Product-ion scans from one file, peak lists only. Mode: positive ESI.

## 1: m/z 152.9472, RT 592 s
130.017,999
102.022,505
107.001,231
112.006,171
84.011,120
88.990,113
148.027,78
120.033,77
129.021,24

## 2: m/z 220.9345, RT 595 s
90.977,999
197.992,191
179.981,119
118.035,95
174.938,86
192.949,55
100.024,53
216.002,51
136.046,26
156.927,21

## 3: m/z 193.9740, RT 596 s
130.017,999
170.973,197
112.006,140
102.022,122
141.971,95
148.027,86
142.979,73
135.044,67
153.033,61
129.021,45
107.001,42
170.958,40
152.947,36
82.933,36
88.990,35
84.011,31
152.962,24
135.118,21

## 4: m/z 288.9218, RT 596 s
90.977,999
220.935,444
242.906,140
224.897,85
224.932,36
84.960,30
82.026,27
260.924,25

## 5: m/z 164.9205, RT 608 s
141.971,999
164.921,388
142.035,121
82.933,90
119.019,63
118.955,56
101.025,49
83.061,24
100.024,21

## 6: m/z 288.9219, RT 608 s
90.977,999
220.935,444
242.907,105
224.896,60
84.960,26
82.027,25
260.924,23
224.935,22

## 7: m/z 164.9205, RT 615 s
164.921,999
141.971,994
142.035,191
119.019,123
82.933,97
101.025,92
83.060,62
118.955,55
124.087,48
100.025,39
101.009,32
124.025,25
148.087,24
119.036,21

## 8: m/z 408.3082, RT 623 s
250.178,999
81.019,715
94.026,314
266.173,254
221.175,222
164.105,182
178.120,168
236.162,153
150.089,149
206.152,149
192.136,126
136.074,109
90.977,107
108.042,97
248.162,85
122.058,80
164.920,78
89.060,51

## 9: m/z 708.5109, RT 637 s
495.265,999
607.391,652
439.203,540
663.454,514
551.330,476
383.140,316
327.079,98
80.948,65
495.192,49
439.259,46
663.350,40
216.922,40
96.922,30
580.062,27
328.202,26
272.945,24
111.152,23
522.471,22

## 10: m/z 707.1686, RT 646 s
707.170,999
80.948,115
318.256,111
82.945,73
191.234,72
642.339,71
327.867,70
357.945,67
439.124,66
90.976,64
216.922,55

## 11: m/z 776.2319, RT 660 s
355.070,999
299.062,841
91.057,572
359.029,542
285.010,496
223.064,306
371.101,294
429.089,257
225.043,231
167.056,221
149.045,179
281.051,168
268.978,146
373.080,90
297.082,75
341.017,68
303.021,67
445.119,66

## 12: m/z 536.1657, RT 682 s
299.062,999
167.056,261
149.045,212
281.051,180
344.976,159
91.057,122
415.037,107
239.095,77
359.029,76
283.030,71
225.043,54
223.064,48
221.084,40
503.107,36
216.923,26
80.948,24

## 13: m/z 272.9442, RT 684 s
90.977,999
204.957,131

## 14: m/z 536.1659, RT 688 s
299.062,999
167.056,252
149.045,206
281.051,180
344.977,157
415.037,127
91.057,101
359.029,85
283.030,71
239.095,69
225.043,48
223.064,44
221.085,37
503.108,37
80.948,33
216.923,31

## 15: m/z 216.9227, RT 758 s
80.948,999
90.977,260
211.954,33

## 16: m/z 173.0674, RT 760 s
100.024,999
118.035,207
82.014,166
123.041,158
131.906,46
141.051,35

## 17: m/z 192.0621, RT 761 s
128.020,999
110.009,139
100.024,118
146.030,85
151.035,67
105.003,44
82.014,36
86.993,29

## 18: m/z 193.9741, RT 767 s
170.973,999
141.971,519
142.978,401
130.017,244
82.933,174
152.963,124
156.957,112
118.955,100
147.957,76
124.968,46
119.962,44
112.006,38
135.044,35
102.022,30

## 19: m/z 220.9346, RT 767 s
90.977,999
197.992,215
179.981,208
118.035,101
174.938,80
100.024,78
192.949,65
216.002,47
156.928,24

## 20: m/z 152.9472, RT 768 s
130.017,999
102.022,487
107.001,218
112.006,163
84.011,112
88.990,103
120.033,75
148.027,73
82.933,45
118.955,35
129.020,27
141.971,25

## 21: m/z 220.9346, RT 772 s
90.977,999
179.981,333
197.992,331
100.024,122
118.035,102
174.938,65
216.003,56
192.949,53
202.998,36
82.014,31
136.046,29
197.955,20

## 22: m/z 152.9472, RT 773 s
130.017,999
102.022,464
107.001,228
112.006,162
84.011,111
88.990,102
120.033,81
148.027,72
82.933,34
118.955,25
129.021,24

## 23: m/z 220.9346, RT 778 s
90.977,999
179.981,485
197.992,383
100.024,161
118.035,90
174.938,63
192.949,47
216.003,47
202.997,37
82.014,37

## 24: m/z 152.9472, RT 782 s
130.017,999
102.022,448
107.001,222
112.006,167
84.012,124
88.990,106
148.027,82
120.033,73
129.021,24
82.933,23
118.955,23
125.012,21

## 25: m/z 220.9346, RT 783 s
90.977,999
179.981,488
197.992,356
100.024,164
118.035,84
82.014,46
174.938,46
216.002,43
192.948,34
202.997,24
202.907,22

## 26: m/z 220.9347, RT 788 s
90.977,999
179.981,552
197.992,387
100.024,187
118.035,85
82.014,67
202.997,47
174.938,43
216.002,39
192.949,34
202.906,29

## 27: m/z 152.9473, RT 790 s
130.017,999
102.022,462
107.001,217
112.006,160
84.011,106
88.990,102
148.027,89
120.033,81
129.021,24
118.954,22

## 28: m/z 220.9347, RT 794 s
90.977,999
179.981,541
197.992,397
100.024,183
118.035,79
82.014,63
202.998,46
174.938,44
202.908,32
216.002,29
192.949,29

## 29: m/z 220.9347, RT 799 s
90.977,999
179.981,572
197.992,408
100.024,190
118.035,81
82.014,68
202.997,61
202.907,49
174.938,45
216.002,44
192.949,27

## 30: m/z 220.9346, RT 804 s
90.977,999
179.981,544
197.992,412
100.024,184
118.035,78
202.997,53
82.014,53
202.907,41
174.938,38
192.949,28
216.002,26

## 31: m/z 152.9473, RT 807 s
130.017,999
102.022,501
107.001,221
112.006,164
84.011,116
88.990,107
120.033,81
148.028,73
129.020,27
125.012,23
82.933,20

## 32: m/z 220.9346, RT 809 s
90.977,999
179.981,573
197.992,393
100.024,174
118.035,85
82.014,55
202.997,53
174.938,46
216.002,33
192.949,33
202.908,25

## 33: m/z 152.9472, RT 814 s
130.017,999
102.022,499
107.001,208
112.006,162
84.011,118
88.990,117
120.033,79
148.028,77
129.021,25
125.012,22

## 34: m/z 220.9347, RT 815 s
90.977,999
179.981,500
197.992,391
100.024,174
118.035,77
82.014,49
174.938,48
202.998,45
216.003,36
202.907,30
192.949,29

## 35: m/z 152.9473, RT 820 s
130.017,999
102.022,483
107.001,217
112.006,164
84.011,122
88.990,105
148.027,84
120.033,69
129.021,26

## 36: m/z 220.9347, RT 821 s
90.977,999
179.981,548
197.992,359
100.024,175
118.035,72
202.998,55
82.014,54
174.938,47
192.949,35
202.907,33
216.003,32

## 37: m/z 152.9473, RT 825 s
130.017,999
102.022,463
107.001,217
112.006,148
84.011,104
88.990,100
148.027,98
120.033,82
129.020,27
125.012,21

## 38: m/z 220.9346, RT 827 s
90.977,999
179.981,486
197.992,362
100.024,169
118.035,71
82.014,56
202.997,51
174.938,44
192.949,40
216.002,33
202.907,23

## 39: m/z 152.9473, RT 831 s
130.017,999
102.022,480
107.001,217
112.006,150
88.990,110
84.011,104
148.028,87
120.033,74
125.012,25
129.021,25

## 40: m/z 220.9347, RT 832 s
90.977,999
179.981,602
197.992,430
100.024,187
118.035,94
82.014,56
202.998,52
174.938,46
216.002,33
192.949,28
202.907,27

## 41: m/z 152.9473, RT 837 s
130.017,999
102.022,463
107.001,222
112.006,140
84.011,112
88.990,110
148.027,87
120.033,75
129.020,23
125.012,23

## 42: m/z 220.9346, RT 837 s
90.977,999
179.981,552
197.992,405
100.024,170
118.035,76
82.014,56
202.997,49
174.937,44
192.949,38
216.003,35
202.908,28

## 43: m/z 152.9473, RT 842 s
130.017,999
102.022,476
107.001,224
112.006,137
84.011,110
88.990,106
148.027,96
120.033,86
129.021,25
125.011,25

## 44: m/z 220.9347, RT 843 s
90.977,999
179.981,552
197.992,409
100.024,197
118.035,80
82.014,61
202.998,44
174.938,41
216.002,30
192.948,30
202.907,27

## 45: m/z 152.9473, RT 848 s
130.017,999
102.022,503
107.001,222
112.006,155
84.012,112
88.990,111
148.028,80
120.033,74
129.021,22

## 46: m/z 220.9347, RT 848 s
90.977,999
179.981,536
197.992,403
100.024,162
118.035,75
82.014,59
202.998,47
192.949,41
174.938,38
216.003,24
202.908,23

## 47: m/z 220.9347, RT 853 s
90.977,999
179.981,536
197.992,384
100.024,183
118.035,66
82.014,52
202.998,51
174.938,39
192.949,38
216.003,36
202.907,25

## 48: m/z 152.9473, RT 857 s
130.017,999
102.022,495
107.001,215
112.006,160
84.011,121
88.990,104
148.027,76
120.033,73
129.021,28

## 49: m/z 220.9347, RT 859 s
90.977,999
179.981,527
197.992,402
100.024,184
118.035,74
82.014,53
174.938,46
202.997,45
216.002,34
192.949,33
202.908,27

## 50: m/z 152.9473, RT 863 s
130.017,999
102.022,485
107.001,230
112.006,152
88.990,102
84.011,101
148.028,87
120.033,80
125.012,25
129.021,23

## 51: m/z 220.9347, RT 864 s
90.977,999
179.981,551
197.992,368
100.024,173
118.035,80
82.014,54
202.998,43
192.949,36
174.937,36
216.003,30
202.907,26

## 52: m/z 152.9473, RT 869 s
130.017,999
102.022,513
107.001,225
112.006,152
84.011,127
88.990,114
148.027,85
120.033,68
129.020,26

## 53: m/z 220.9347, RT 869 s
90.977,999
179.981,578
197.992,414
100.024,182
118.035,81
202.998,49
82.014,48
174.938,44
192.949,35
202.907,29
216.002,27

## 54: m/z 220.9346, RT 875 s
90.977,999
179.981,601
197.992,406
100.024,195
118.035,77
202.998,61
82.014,55
174.938,47
192.949,34
202.907,33
216.003,29

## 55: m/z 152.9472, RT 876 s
130.017,999
102.022,507
107.001,239
112.006,178
88.990,115
84.011,110
148.027,90
120.033,76
129.021,21

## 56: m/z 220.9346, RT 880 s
90.977,999
179.981,601
197.992,402
100.024,187
118.035,85
202.998,57
82.014,52
174.937,34
192.949,34
216.002,31
202.907,25

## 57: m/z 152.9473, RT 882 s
130.017,999
102.022,480
107.001,226
112.006,158
84.011,109
88.990,105
148.027,73
120.033,70
129.021,28
125.011,21

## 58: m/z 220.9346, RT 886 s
90.977,999
179.981,540
197.992,348
100.024,182
118.035,71
202.998,54
82.014,41
174.938,35
202.908,32
192.949,31
216.002,26

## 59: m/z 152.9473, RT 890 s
130.017,999
102.022,479
107.001,220
112.006,161
84.011,109
88.990,104
148.027,101
120.033,81
125.012,27
129.021,25

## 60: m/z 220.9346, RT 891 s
90.977,999
179.981,534
197.992,398
100.024,180
118.035,83
82.014,55
202.997,44
174.938,43
192.948,34
202.907,28
216.003,22

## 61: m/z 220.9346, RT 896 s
90.977,999
179.981,547
197.992,385
100.024,165
118.035,71
82.014,56
202.998,49
174.938,41
192.949,33
216.003,29
202.908,24

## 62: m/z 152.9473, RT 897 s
130.017,999
102.022,477
107.001,230
112.006,166
84.011,119
88.990,115
148.027,77
120.033,76
129.021,29
125.012,21

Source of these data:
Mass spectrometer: Q Exactive
Preparation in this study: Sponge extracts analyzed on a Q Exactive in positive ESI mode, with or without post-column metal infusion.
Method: positive mode, V/Ca/Mg infusion
Material: sponge extract
Data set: 06102022 QE pos-mode
Accession: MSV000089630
